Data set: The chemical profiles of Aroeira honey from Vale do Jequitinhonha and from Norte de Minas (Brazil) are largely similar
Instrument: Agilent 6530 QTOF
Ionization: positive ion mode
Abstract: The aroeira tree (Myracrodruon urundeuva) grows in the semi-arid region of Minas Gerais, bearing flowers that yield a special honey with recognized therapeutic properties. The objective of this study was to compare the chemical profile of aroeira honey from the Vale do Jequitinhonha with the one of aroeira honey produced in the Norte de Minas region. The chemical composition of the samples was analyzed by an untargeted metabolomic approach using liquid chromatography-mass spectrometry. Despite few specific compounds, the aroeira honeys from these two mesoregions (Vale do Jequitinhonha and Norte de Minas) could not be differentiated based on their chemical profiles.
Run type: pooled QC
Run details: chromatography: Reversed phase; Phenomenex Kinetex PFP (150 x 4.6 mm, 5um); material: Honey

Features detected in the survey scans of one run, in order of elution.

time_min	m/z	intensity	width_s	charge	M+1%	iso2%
10.72	107.048	1.3e3	6	-	-	-
10.73	223.004	4.7e3	5	-	-	-
10.73	151.074	3.4e3	5	-	-	-
10.73	301.189	1.6e3	4	-	-	-
10.73	118.041	1.5e3	5	-	-	-
10.74	165.054	2.6e3	8	-	-	-
10.74	324.139	1.6e3	5	-	-	-
10.74	109.012	1.6e3	3	-	-	-
10.74	119.049	1.5e3	5	-	-	-
10.74	211.026	1.4e3	7	-	-	-
10.74	309.121	1.3e3	7	-	-	-
10.75	189.065	2.0e3	4	-	-	-
10.75	284.116	1.5e3	5	-	-	-
10.75	583.294	1.2e3	3	-	-	-
10.75	118.065	3.6e3	5	-	-	-
10.75	315.139	3.1e3	4	-	-	-
10.75	371.125	1.5e3	6	-	-	-
10.75	346.128	1.3e3	8	-	-	-
10.75	134.892	1.1e3	32	-	-	-
10.76	373.182	2.1e3	6	-	-	-
10.76	120.044	2.0e3	3	-	-	-
10.76	131.067	1.7e3	5	-	-	-
10.76	223.091	1.1e3	5	-	-	-
10.76	214.016	1.1e3	5	-	-	-
10.77	158.060	2.4e3	5	-	-	-
10.77	176.070	2.1e3	5	-	-	-
10.77	353.300	1.3e3	12	-	-	-
10.77	364.137	1.2e3	4	-	-	-
10.78	285.124	2.3e3	23	-	-	-
10.78	145.074	1.8e3	15	-	-	-
10.78	312.136	1.4e3	10	-	-	-
10.78	179.107	1.2e3	6	-	-	-
10.78	198.053	1.1e3	3	-	-	-
10.79	363.134	2.7e3	4	-	-	-
10.79	247.093	1.2e3	6	-	-	-
10.79	531.203	1.1e3	10	-	-	-
10.80	122.132	1.5e3	4	-	-	-
10.80	317.118	1.4e3	23	-	-	-
10.80	441.801	1.1e3	31	-	-	-
10.80	105.069	3.0e3	11	-	-	-
10.80	446.797	1.2e3	16	-	-	-
10.81	150.091	3.1e3	5	-	-	-
10.82	277.100	1.7e3	6	-	-	-
10.82	311.139	1.5e3	18	-	-	-
10.82	243.941	1.1e3	13	-	-	-
10.83	239.090	1.7e3	4	-	-	-
10.83	195.138	1.3e3	5	-	-	-
10.83	515.155	1.3e3	3	-	-	-
10.83	159.114	1.1e3	4	-	-	-
10.84	271.115	3.5e3	6	-	-	-
10.84	177.125	2.6e3	4	-	-	-
10.84	139.075	2.2e3	6	-	-	-
10.84	135.116	1.8e3	5	-	-	-
10.84	181.121	1.6e3	5	-	-	-
10.84	147.080	1.6e3	16	-	-	-
10.84	187.111	1.5e3	5	-	-	-
10.84	206.124	1.5e3	5	-	-	-
10.84	363.118	1.3e3	7	-	-	-
10.84	308.090	1.1e3	18	-	-	-
10.85	209.113	2.1e3	4	-	-	-
10.85	163.114	1.7e3	5	-	-	-
10.85	195.136	1.5e3	4	-	-	-
10.85	261.043	1.1e3	9	-	-	-
10.85	137.096	2.2e3	22	-	-	-
10.85	365.107	2.1e3	6	-	-	-
10.85	361.146	1.3e3	8	-	-	-
10.85	438.239	1.2e3	3	-	-	-
10.85	352.097	1.1e3	24	-	-	-
10.86	123.098	4.8e3	41	-	-	-
10.86	150.109	1.9e3	7	-	-	-
10.86	158.152	1.5e3	6	-	-	-
10.87	439.185	2.9e3	5	1	30	-
10.87	401.117	1.6e3	4	-	-	-
10.88	345.154	2.9e3	8	1	30	-
10.88	309.125	1.8e3	30	-	-	-
10.89	352.213	3.7e3	5	-	-	-
10.89	372.216	2.4e3	9	1	36	-
10.89	195.101	1.7e3	6	-	-	-
10.89	331.135	1.4e3	4	-	-	-
10.89	229.135	1.3e3	4	-	-	-
10.89	170.996	1.1e3	21	-	-	-
10.90	265.106	1.3e3	10	-	-	-
10.91	175.005	2.4e3	4	-	-	-
10.91	167.107	1.5e3	5	-	-	-
10.91	253.103	1.3e3	6	-	-	-
10.91	410.185	1.3e3	10	-	-	-
10.91	333.157	2.8e3	8	-	-	-
10.91	150.126	2.0e3	7	-	-	-
10.91	409.090	1.8e3	12	-	-	-
10.91	217.047	1.7e3	10	-	-	-
10.91	349.183	1.3e3	17	-	-	-
10.91	504.301	1.3e3	5	-	-	-
10.92	128.950	1.2e3	26	-	-	-
10.93	427.100	3.2e3	15	-	-	-
10.93	315.159	1.6e3	4	-	-	-
10.93	131.084	1.4e3	5	-	-	-
10.93	350.108	1.1e3	4	-	-	-
10.94	613.342	4.0e3	4	-	-	-
10.94	369.151	3.2e3	4	-	-	-
10.94	318.165	2.7e3	4	-	-	-
10.94	251.057	1.6e3	4	-	-	-
10.94	193.050	1.5e3	10	-	-	-
10.94	407.134	1.4e3	7	-	-	-
10.94	239.089	1.3e3	7	-	-	-
10.94	549.213	1.3e3	9	-	-	-
10.94	111.041	1.3e3	5	-	-	-
10.94	257.104	1.3e3	3	-	-	-
10.94	134.097	1.2e3	9	-	-	-
10.95	238.123	3.2e3	4	-	-	-
10.95	273.168	2.5e3	4	-	-	-
10.95	327.143	2.3e3	10	-	-	-
10.95	347.203	2.1e3	20	-	-	-
10.95	205.085	2.0e3	3	-	-	-
10.95	326.146	1.5e3	4	-	-	-
10.95	389.149	1.4e3	4	-	-	-
10.95	363.168	1.3e3	9	-	-	-
10.96	285.127	2.4e3	4	-	-	-
10.96	365.101	2.3e3	3	-	-	-
10.96	239.126	1.6e3	3	-	-	-
10.96	217.103	1.5e3	3	-	-	-
10.96	283.116	1.4e3	6	-	-	-
10.96	360.175	1.3e3	6	-	-	-
10.96	273.095	1.1e3	7	-	-	-
10.96	325.102	3.1e3	5	-	-	-
10.96	203.105	1.6e3	5	-	-	-
10.96	234.151	1.4e3	4	-	-	-
10.96	177.089	1.3e3	7	-	-	-
10.96	344.135	1.2e3	5	-	-	-
10.97	245.116	1.9e3	4	-	-	-
10.97	376.084	1.8e3	4	-	-	-
10.97	197.117	1.3e3	5	-	-	-
10.97	110.069	1.3e3	9	-	-	-
10.97	153.136	1.1e3	29	-	-	-
10.97	417.062	1.1e3	4	-	-	-
10.98	187.087	2.1e3	4	-	-	-
10.98	135.079	1.8e3	6	-	-	-
10.98	256.106	1.8e3	3	-	-	-
10.98	119.084	1.6e3	18	-	-	-
10.98	279.113	1.3e3	5	-	-	-
10.98	360.113	1.2e3	5	-	-	-
10.98	239.085	1.1e3	5	-	-	-
10.99	371.167	4.0e3	8	-	-	-
10.99	150.127	1.9e3	5	-	-	-
10.99	475.323	1.7e3	4	1	32	-
11.00	241.068	1.6e3	3	-	-	-
11.00	382.147	1.5e3	14	-	-	-
11.00	453.345	1.3e3	5	-	-	-
11.00	280.157	1.1e3	7	-	-	-
11.00	143.061	1.1e3	10	-	-	-
11.00	308.086	1.1e3	13	-	-	-
11.01	149.095	1.5e3	3	-	-	-
11.01	305.154	1.4e3	5	-	-	-
11.01	331.111	1.3e3	4	-	-	-
11.01	350.100	1.1e3	7	-	-	-
11.02	321.131	4.0e3	5	-	-	-
11.02	109.072	2.0e3	18	-	-	-
11.02	217.045	1.5e3	5	-	-	-
11.02	209.114	1.4e3	4	-	-	-
11.02	373.184	1.3e3	8	-	-	-
11.02	147.115	1.3e3	6	-	-	-
11.02	355.173	4.8e3	4	-	-	-
11.02	279.159	1.5e3	35	-	-	-
11.02	189.126	1.5e3	5	-	-	-
11.02	456.183	1.2e3	7	-	-	-
11.02	207.138	1.1e3	5	-	-	-
11.03	347.084	4.4e3	57	-	-	-
11.03	139.111	2.7e3	5	-	-	-
11.03	149.114	1.3e3	18	-	-	-
11.03	261.044	1.3e3	4	-	-	-
11.03	376.128	1.1e3	6	-	-	-
11.04	144.044	2.0e3	12	-	-	-
11.04	137.059	1.5e3	14	-	-	-
11.04	408.152	1.3e3	4	-	-	-
11.04	257.101	1.1e3	5	-	-	-
11.05	323.139	3.4e3	5	1	34	-
11.05	281.136	1.5e3	7	-	-	-
11.05	471.180	1.3e3	4	-	-	-
11.05	111.089	1.3e3	9	-	-	-
11.06	227.117	3.3e3	5	-	-	-
11.06	297.240	2.5e3	24	-	-	-
11.06	129.069	1.7e3	5	-	-	-
11.06	147.081	1.5e3	9	-	-	-
11.06	347.165	1.3e3	8	-	-	-
11.06	289.125	1.3e3	7	-	-	-
11.06	503.190	1.2e3	8	-	-	-
11.06	237.114	1.1e3	7	-	-	-
11.06	116.932	1.1e3	9	-	-	-
11.07	245.090	3.6e3	4	-	-	-
11.07	345.153	3.6e3	8	-	-	-
11.07	315.157	2.9e3	11	-	-	-
11.07	147.078	2.0e3	5	-	-	-
11.07	287.146	1.9e3	18	-	-	-
11.07	122.125	1.7e3	6	-	-	-
11.07	943.993	1.4e3	16	-	-	-
11.07	249.044	1.2e3	7	-	-	-
11.07	247.087	2.2e3	12	-	-	-
11.07	179.067	1.5e3	3	-	-	-
11.07	482.262	1.4e3	4	-	-	-
11.07	155.106	1.2e3	6	-	-	-
11.07	160.076	1.2e3	8	-	-	-
